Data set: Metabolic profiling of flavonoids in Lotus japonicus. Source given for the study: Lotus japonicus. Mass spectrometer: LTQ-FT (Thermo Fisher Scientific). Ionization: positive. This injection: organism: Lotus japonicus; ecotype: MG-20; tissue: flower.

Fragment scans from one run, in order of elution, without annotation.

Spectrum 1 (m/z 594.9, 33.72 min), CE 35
{"masses": [287.1,433.0],
 "heights": [32,100]}

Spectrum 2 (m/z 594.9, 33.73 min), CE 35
{"masses": [287.1,433.0],
 "heights": [30,100]}

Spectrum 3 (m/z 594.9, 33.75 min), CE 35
{"masses": [287.1,433.0],
 "heights": [30,100]}

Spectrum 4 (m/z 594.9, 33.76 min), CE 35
{"masses": [287.1,433.0],
 "heights": [29,100]}

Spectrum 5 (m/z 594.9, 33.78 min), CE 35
{"masses": [287.2,433.0],
 "heights": [30,100]}

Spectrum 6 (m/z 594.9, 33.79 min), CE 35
{"masses": [287.1,433.0],
 "heights": [29,100]}

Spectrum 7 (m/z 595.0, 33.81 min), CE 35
{"masses": [287.2,433.0],
 "heights": [29,100]}

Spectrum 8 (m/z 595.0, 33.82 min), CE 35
{"masses": [287.3,433.0],
 "heights": [31,100]}

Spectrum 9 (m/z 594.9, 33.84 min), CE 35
{"masses": [287.1,433.0],
 "heights": [31,100]}

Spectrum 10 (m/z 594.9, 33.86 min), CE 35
{"masses": [287.1,433.0],
 "heights": [30,100]}

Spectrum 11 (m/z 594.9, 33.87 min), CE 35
{"masses": [287.1,433.0],
 "heights": [29,100]}

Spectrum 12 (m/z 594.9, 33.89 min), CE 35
{"masses": [287.1,433.0],
 "heights": [31,100]}

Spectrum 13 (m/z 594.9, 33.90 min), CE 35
{"masses": [287.1,433.0],
 "heights": [30,100]}

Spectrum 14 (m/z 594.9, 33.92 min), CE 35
{"masses": [287.1,433.0],
 "heights": [29,100]}

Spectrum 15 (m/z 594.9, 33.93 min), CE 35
{"masses": [287.1,433.0],
 "heights": [30,100]}

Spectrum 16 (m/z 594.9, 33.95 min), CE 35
{"masses": [287.2,433.0],
 "heights": [29,100]}

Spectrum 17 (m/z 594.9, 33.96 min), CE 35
{"masses": [287.1,433.0],
 "heights": [32,100]}

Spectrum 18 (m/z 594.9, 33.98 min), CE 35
{"masses": [287.1,433.0],
 "heights": [30,100]}

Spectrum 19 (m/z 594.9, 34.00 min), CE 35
{"masses": [287.1,433.0],
 "heights": [31,100]}

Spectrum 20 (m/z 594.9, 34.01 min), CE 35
{"masses": [287.2,433.0],
 "heights": [30,100]}

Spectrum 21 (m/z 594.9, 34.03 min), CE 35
{"masses": [287.1,433.0],
 "heights": [31,100]}

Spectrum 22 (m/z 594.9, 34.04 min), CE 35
{"masses": [287.1,433.0,449.1],
 "heights": [29,100,4]}

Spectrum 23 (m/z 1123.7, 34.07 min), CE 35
{"masses": [994.6,995.6,1037.6,1065.6,1066.6,1067.6,1095.6,1105.7,1106.7,1107.7],
 "heights": [9,6,3,100,63,18,4,27,15,6]}

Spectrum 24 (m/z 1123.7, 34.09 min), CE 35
{"masses": [994.6,995.6,1037.7,1065.6,1066.6,1067.6,1105.6,1106.7,1107.7],
 "heights": [8,4,4,100,62,19,24,16,5]}

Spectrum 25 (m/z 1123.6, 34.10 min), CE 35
{"masses": [994.6,995.6,1037.6,1065.7,1066.6,1067.6,1095.6,1105.7,1106.6,1107.7],
 "heights": [7,5,3,100,58,19,4,23,14,6]}

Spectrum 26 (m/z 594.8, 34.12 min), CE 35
{"masses": [287.1,303.1,433.1,449.1],
 "heights": [14,9,47,100]}

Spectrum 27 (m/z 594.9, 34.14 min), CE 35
{"masses": [287.1,303.1,433.0,449.0],
 "heights": [5,7,19,100]}

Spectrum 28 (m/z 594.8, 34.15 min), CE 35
{"masses": [303.2,433.1,449.0],
 "heights": [8,12,100]}

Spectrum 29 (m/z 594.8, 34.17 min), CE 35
{"masses": [303.1,433.1,449.0],
 "heights": [8,6,100]}

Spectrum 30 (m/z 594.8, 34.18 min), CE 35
{"masses": [303.1,433.1,449.0],
 "heights": [8,4,100]}

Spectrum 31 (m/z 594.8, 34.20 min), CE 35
{"masses": [303.2,449.0],
 "heights": [8,100]}

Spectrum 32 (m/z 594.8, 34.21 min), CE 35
{"masses": [303.2,449.0],
 "heights": [8,100]}

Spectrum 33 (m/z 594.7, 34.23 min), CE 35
{"masses": [303.1,449.0],
 "heights": [8,100]}

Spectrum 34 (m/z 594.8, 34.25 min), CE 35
{"masses": [303.1,449.0],
 "heights": [9,100]}

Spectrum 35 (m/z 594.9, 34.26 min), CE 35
{"masses": [303.2,449.0],
 "heights": [7,100]}

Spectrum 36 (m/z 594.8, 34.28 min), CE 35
{"masses": [303.2,449.0],
 "heights": [8,100]}

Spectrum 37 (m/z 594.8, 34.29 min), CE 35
{"masses": [303.1,449.0],
 "heights": [8,100]}

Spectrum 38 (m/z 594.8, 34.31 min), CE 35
{"masses": [303.1,449.0],
 "heights": [8,100]}

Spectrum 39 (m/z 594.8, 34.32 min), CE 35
{"masses": [303.2,449.0],
 "heights": [8,100]}

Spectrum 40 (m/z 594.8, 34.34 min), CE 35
{"masses": [303.2,433.1,449.0],
 "heights": [8,3,100]}

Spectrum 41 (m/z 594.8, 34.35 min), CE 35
{"masses": [303.1,433.0,449.0],
 "heights": [8,4,100]}

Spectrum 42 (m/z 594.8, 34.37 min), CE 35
{"masses": [303.1,433.1,449.0],
 "heights": [7,5,100]}

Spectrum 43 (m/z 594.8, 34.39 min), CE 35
{"masses": [303.1,433.0,449.0],
 "heights": [9,6,100]}

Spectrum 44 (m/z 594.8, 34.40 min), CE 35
{"masses": [303.1,433.1,449.0],
 "heights": [7,9,100]}

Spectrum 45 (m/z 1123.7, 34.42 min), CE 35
{"masses": [863.5,994.6,995.6,1065.7,1066.7,1067.7,1095.7,1105.7,1106.6,1107.8],
 "heights": [3,7,4,100,60,18,4,25,17,6]}

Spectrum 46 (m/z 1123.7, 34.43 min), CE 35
{"masses": [994.6,995.5,1038.6,1065.6,1066.6,1067.7,1095.5,1105.7,1106.7,1107.8],
 "heights": [7,4,3,100,57,22,3,21,14,6]}

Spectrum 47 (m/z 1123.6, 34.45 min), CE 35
{"masses": [994.6,995.6,1037.7,1038.7,1065.6,1066.6,1067.6,1095.6,1105.6,1106.6,1107.6],
 "heights": [7,4,3,3,100,60,20,4,25,16,5]}

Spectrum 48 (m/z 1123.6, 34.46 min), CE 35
{"masses": [863.5,994.6,995.6,1037.7,1038.7,1065.6,1066.6,1067.6,1095.6,1105.7,1106.7,1107.7],
 "heights": [3,9,5,4,3,100,67,18,4,26,16,5]}

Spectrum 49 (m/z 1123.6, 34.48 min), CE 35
{"masses": [994.6,995.6,1037.6,1065.6,1066.6,1067.7,1105.7,1106.7,1107.7],
 "heights": [8,4,4,100,61,17,22,16,6]}

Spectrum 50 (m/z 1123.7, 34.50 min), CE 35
{"masses": [994.5,995.6,1037.7,1065.6,1066.7,1067.7,1105.7,1106.7,1107.6],
 "heights": [7,4,3,100,63,18,24,16,5]}

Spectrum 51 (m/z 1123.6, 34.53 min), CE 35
{"masses": [994.5,995.6,1037.6,1065.6,1066.7,1067.7,1095.6,1105.7,1106.7,1107.8],
 "heights": [8,5,4,100,60,19,4,24,17,5]}

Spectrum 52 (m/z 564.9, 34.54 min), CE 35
{"masses": [287.1,419.1,433.0],
 "heights": [9,6,100]}

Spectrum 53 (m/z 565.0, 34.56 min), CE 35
{"masses": [287.1,419.1,433.0,434.0],
 "heights": [11,8,100,4]}

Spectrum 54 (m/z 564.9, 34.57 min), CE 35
{"masses": [287.1,419.0,433.0],
 "heights": [10,6,100]}

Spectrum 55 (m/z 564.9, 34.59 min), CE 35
{"masses": [287.2,419.1,433.0,434.1],
 "heights": [10,7,100,4]}

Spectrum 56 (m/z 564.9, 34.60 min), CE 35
{"masses": [287.2,419.0,433.1],
 "heights": [10,7,100]}

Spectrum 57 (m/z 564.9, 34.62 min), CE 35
{"masses": [287.1,419.1,433.0,434.0],
 "heights": [10,8,100,4]}

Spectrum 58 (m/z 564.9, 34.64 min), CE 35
{"masses": [287.1,419.0,433.0,434.0],
 "heights": [10,8,100,4]}

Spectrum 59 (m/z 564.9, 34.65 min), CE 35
{"masses": [287.2,419.0,433.1],
 "heights": [10,6,100]}

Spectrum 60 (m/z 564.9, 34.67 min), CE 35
{"masses": [287.1,419.0,433.0],
 "heights": [9,8,100]}

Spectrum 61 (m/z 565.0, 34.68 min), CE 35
{"masses": [287.1,419.0,433.0,434.0],
 "heights": [11,8,100,6]}

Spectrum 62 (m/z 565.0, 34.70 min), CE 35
{"masses": [287.1,419.1,433.0,433.9],
 "heights": [11,8,100,6]}

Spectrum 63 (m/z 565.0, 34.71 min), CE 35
{"masses": [287.1,419.0,433.0,434.1],
 "heights": [10,7,100,4]}

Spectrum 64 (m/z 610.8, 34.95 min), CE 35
{"masses": [287.2,397.2,448.4,449.1],
 "heights": [100,9,13,16]}

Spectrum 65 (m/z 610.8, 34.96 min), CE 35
{"masses": [287.1,397.2,398.2,448.4,449.1],
 "heights": [100,10,3,17,15]}

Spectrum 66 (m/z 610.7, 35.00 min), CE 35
{"masses": [287.1,397.3,398.4,448.3,449.1,577.3],
 "heights": [100,17,5,18,21,4]}

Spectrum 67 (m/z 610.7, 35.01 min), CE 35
{"masses": [195.1,287.1,365.2,397.2,398.2,448.3,449.1,577.3],
 "heights": [4,100,4,26,7,31,22,7]}

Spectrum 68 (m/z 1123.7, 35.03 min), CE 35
{"masses": [994.6,995.6,1037.6,1065.6,1066.6,1067.7,1095.7,1105.6,1106.7,1107.7],
 "heights": [7,4,4,100,60,18,4,23,14,5]}

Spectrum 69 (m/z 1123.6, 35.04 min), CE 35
{"masses": [994.6,995.7,1037.7,1065.6,1066.6,1067.6,1095.7,1105.7,1106.7,1107.8],
 "heights": [6,4,3,100,59,17,4,24,15,4]}

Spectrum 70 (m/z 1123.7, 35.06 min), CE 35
{"masses": [863.5,994.6,995.6,1037.7,1065.7,1066.7,1067.7,1095.6,1105.6,1106.7,1107.7],
 "heights": [3,7,4,4,100,63,18,3,25,14,5]}

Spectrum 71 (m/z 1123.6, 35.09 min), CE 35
{"masses": [994.6,995.6,1037.6,1065.6,1066.6,1067.6,1105.7,1106.6,1107.7],
 "heights": [8,4,3,100,65,19,23,14,5]}

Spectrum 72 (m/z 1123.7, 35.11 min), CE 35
{"masses": [994.5,995.6,1037.7,1065.6,1066.7,1067.7,1105.7,1106.6,1107.8],
 "heights": [6,4,4,100,61,18,24,15,5]}

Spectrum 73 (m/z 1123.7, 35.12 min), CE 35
{"masses": [863.4,994.6,995.6,1037.6,1065.6,1066.7,1067.7,1095.6,1105.7,1106.7,1107.7],
 "heights": [4,7,4,3,100,66,21,4,22,17,6]}

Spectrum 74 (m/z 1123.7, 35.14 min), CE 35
{"masses": [994.6,995.6,1037.7,1065.7,1066.7,1067.7,1095.8,1105.7,1106.7,1107.6],
 "heights": [8,3,4,100,70,17,3,25,16,5]}
